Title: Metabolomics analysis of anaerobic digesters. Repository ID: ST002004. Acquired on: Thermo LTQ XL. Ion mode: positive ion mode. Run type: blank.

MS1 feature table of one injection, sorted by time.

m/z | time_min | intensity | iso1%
261.130 | 0.88 | 6.0e3 | -
74.096 | 0.91 | 7.4e4 | -
330.336 | 0.91 | 5.5e4 | 20
328.320 | 0.91 | 3.1e4 | 23
316.320 | 0.91 | 8.2e3 | -
302.305 | 0.92 | 3.5e4 | 21
399.357 | 0.92 | 9.0e3 | -
56.049 | 0.92 | 5.5e3 | -
104.992 | 0.94 | 7.2e4 | -
186.995 | 0.94 | 6.3e3 | -
354.285 | 0.94 | 5.1e3 | -
139.914 | 0.95 | 4.1e4 | -
120.966 | 0.95 | 3.2e4 | -
136.939 | 0.95 | 2.8e4 | -
96.921 | 0.95 | 2.7e4 | -
372.347 | 0.95 | 2.3e4 | -
112.895 | 0.97 | 8.4e4 | -
123.940 | 0.97 | 1.6e4 | -
382.028 | 0.97 | 1.2e4 | -
425.021 | 0.97 | 8.7e3 | -
153.063 | 0.97 | 8.2e3 | -
409.046 | 0.97 | 5.6e3 | -
308.095 | 0.99 | 6.4e4 | -
286.107 | 0.99 | 1.5e4 | -
98.918 | 0.99 | 1.0e4 | -
194.854 | 0.99 | 7.7e3 | -
111.066 | 1.00 | 4.2e4 | -
609.175 | 1.00 | 1.2e4 | -
384.025 | 1.00 | 6.8e3 | -
80.947 | 1.00 | 5.1e3 | -
81.987 | 1.02 | 5.5e4 | -
289.113 | 1.02 | 9.1e3 | -
286.125 | 1.02 | 7.1e3 | -
206.024 | 1.02 | 5.7e3 | -
398.002 | 1.03 | 2.3e4 | -
286.108 | 1.03 | 2.1e4 | -
182.948 | 1.03 | 2.0e4 | -
114.892 | 1.03 | 1.7e4 | -
213.847 | 1.03 | 7.6e3 | -
391.224 | 1.03 | 6.8e3 | -
131.081 | 1.03 | 6.2e3 | -
286.119 | 1.05 | 1.7e4 | -
268.103 | 1.05 | 1.7e4 | -
399.999 | 1.05 | 1.1e4 | -
553.208 | 1.05 | 1.0e4 | -
112.050 | 1.05 | 7.9e3 | -
309.099 | 1.05 | 7.3e3 | -
287.116 | 1.06 | 1.3e5 | -
141.912 | 1.06 | 7.3e3 | -
79.029 | 1.06 | 5.1e3 | -
88.075 | 1.08 | 3.5e5 | -
173.078 | 1.08 | 1.9e4 | -
105.042 | 1.08 | 1.4e4 | -
67.029 | 1.08 | 5.0e3 | -
152.959 | 1.09 | 2.5e4 | -
166.974 | 1.09 | 1.8e4 | -
326.067 | 1.09 | 1.5e4 | -
571.219 | 1.11 | 7.9e3 | -
397.293 | 1.11 | 7.0e3 | -
227.127 | 1.11 | 4.9e3 | -
60.044 | 1.12 | 2.5e5 | -
189.052 | 1.12 | 3.3e4 | -
168.932 | 1.12 | 2.1e4 | -
419.276 | 1.12 | 8.8e3 | -
114.893 | 1.12 | 8.2e3 | -
193.143 | 1.14 | 8.0e3 | -
286.097 | 1.14 | 6.0e3 | -
286.128 | 1.17 | 7.4e3 | -
270.093 | 1.17 | 5.0e3 | -
88.075 | 1.19 | 3.6e5 | -
268.096 | 1.19 | 1.4e4 | -
166.097 | 1.19 | 6.5e3 | -
100.112 | 1.20 | 6.1e3 | -
325.072 | 1.22 | 1.9e4 | -
286.121 | 1.22 | 1.5e4 | -
286.105 | 1.22 | 1.4e4 | -
60.044 | 1.23 | 2.7e5 | -
112.050 | 1.23 | 1.1e4 | -
196.125 | 1.25 | 8.6e3 | -
408.367 | 1.25 | 6.1e3 | -
88.075 | 1.26 | 3.7e5 | -
60.044 | 1.28 | 2.9e5 | -
168.122 | 1.30 | 3.5e4 | -
224.185 | 1.30 | 7.0e3 | -
164.110 | 1.33 | 3.6e5 | -
151.096 | 1.33 | 9.8e4 | -
83.060 | 1.33 | 3.1e4 | -
325.072 | 1.33 | 1.6e4 | 23
286.127 | 1.34 | 6.7e3 | -
354.285 | 1.34 | 5.0e3 | -
60.044 | 1.36 | 3.5e5 | -
217.104 | 1.36 | 2.1e4 | -
105.042 | 1.36 | 1.0e4 | -
158.153 | 1.36 | 5.7e3 | -
377.325 | 1.36 | 5.1e3 | -
114.091 | 1.37 | 1.4e4 | -
123.092 | 1.37 | 1.2e4 | -
81.044 | 1.37 | 1.2e4 | -
124.087 | 1.37 | 6.9e3 | -
378.321 | 1.40 | 9.9e3 | -
95.024 | 1.40 | 5.1e3 | -
288.117 | 1.42 | 1.0e4 | -
233.078 | 1.44 | 2.0e4 | -
289.112 | 1.44 | 5.0e3 | -
195.122 | 1.45 | 1.5e5 | -
118.086 | 1.45 | 2.0e4 | -
165.113 | 1.45 | 7.8e3 | -
210.993 | 1.47 | 6.2e3 | -
166.097 | 1.48 | 6.0e3 | -
67.029 | 1.50 | 7.1e3 | -
286.097 | 1.50 | 5.5e3 | -
181.028 | 1.50 | 5.3e3 | -
239.105 | 1.50 | 5.1e3 | -
479.275 | 1.51 | 7.5e3 | -
268.095 | 1.51 | 7.4e3 | -
325.072 | 1.53 | 1.8e4 | -
286.108 | 1.55 | 2.0e4 | -
59.061 | 1.55 | 6.8e3 | -
212.149 | 1.56 | 1.8e4 | -
172.133 | 1.56 | 6.9e3 | -
198.922 | 1.58 | 1.3e4 | -
60.044 | 1.59 | 2.8e5 | -
123.091 | 1.59 | 1.1e4 | -
182.948 | 1.61 | 2.2e4 | -
438.378 | 1.61 | 1.9e4 | -
136.061 | 1.61 | 1.2e4 | -
267.171 | 1.61 | 1.0e4 | -
368.028 | 1.61 | 8.2e3 | -
206.024 | 1.61 | 7.5e3 | -
277.104 | 1.61 | 7.4e3 | -
66.150 | 1.61 | 7.2e3 | -
547.401 | 1.61 | 6.5e3 | -
309.098 | 1.61 | 5.4e3 | -
107.966 | 1.61 | 5.1e3 | -
124.087 | 1.62 | 9.7e3 | -
143.081 | 1.62 | 7.7e3 | -
286.123 | 1.64 | 9.9e3 | -
435.250 | 1.64 | 8.4e3 | -
715.063 | 1.64 | 7.0e3 | -
122.096 | 1.64 | 5.8e3 | -
244.190 | 1.64 | 5.7e3 | -
118.086 | 1.65 | 1.2e4 | -
104.992 | 1.69 | 1.7e4 | -
325.072 | 1.69 | 1.5e4 | -
326.067 | 1.69 | 1.3e4 | -
65.019 | 1.69 | 1.0e4 | -
113.045 | 1.69 | 7.5e3 | -
114.893 | 1.69 | 5.8e3 | -
100.112 | 1.69 | 5.3e3 | -
354.284 | 1.70 | 5.8e3 | -
88.075 | 1.72 | 3.7e5 | 2
268.097 | 1.72 | 1.6e4 | -
120.966 | 1.72 | 6.9e3 | -
173.078 | 1.72 | 6.2e3 | -
228.195 | 1.73 | 9.0e3 | -
105.042 | 1.76 | 1.1e4 | -
540.445 | 1.76 | 5.5e3 | -
350.326 | 1.78 | 8.5e3 | -
165.113 | 1.78 | 6.5e3 | -
56.049 | 1.81 | 6.5e3 | -
289.112 | 1.81 | 6.4e3 | -
95.060 | 1.81 | 5.1e3 | -
88.075 | 1.84 | 3.1e5 | -
104.992 | 1.84 | 8.0e3 | -
168.933 | 1.86 | 1.1e4 | -
105.042 | 1.86 | 9.7e3 | -
382.028 | 1.86 | 5.0e3 | -
164.110 | 1.87 | 2.0e5 | -
325.072 | 1.87 | 1.3e4 | -
124.087 | 1.87 | 1.1e4 | -
59.060 | 1.89 | 3.3e5 | -
286.106 | 1.91 | 1.5e4 | -
81.044 | 1.92 | 7.2e3 | -
158.153 | 1.92 | 5.1e3 | -
168.068 | 1.92 | 5.0e3 | -
60.045 | 1.94 | 5.0e3 | -
256.175 | 1.95 | 1.2e4 | -
112.050 | 1.95 | 7.3e3 | -
88.075 | 1.97 | 3.6e5 | -
171.149 | 1.97 | 7.9e4 | -
286.120 | 1.97 | 2.1e4 | -
113.045 | 1.97 | 7.0e3 | -
713.067 | 1.97 | 6.6e3 | -
286.098 | 1.97 | 6.1e3 | -
112.895 | 1.98 | 1.6e4 | -
325.072 | 1.98 | 1.5e4 | -
95.024 | 1.98 | 5.9e3 | -
95.060 | 2.00 | 5.4e3 | -
424.363 | 2.02 | 7.7e3 | -
165.113 | 2.03 | 1.3e4 | -
364.342 | 2.03 | 6.6e3 | -
166.097 | 2.03 | 5.2e3 | -
88.075 | 2.05 | 3.3e5 | 2
82.052 | 2.05 | 6.8e3 | -
354.285 | 2.06 | 5.2e3 | -
59.060 | 2.08 | 3.2e5 | -
105.042 | 2.08 | 9.5e3 | -
286.123 | 2.08 | 7.8e3 | -
124.087 | 2.11 | 9.9e3 | -
289.112 | 2.11 | 4.9e3 | -
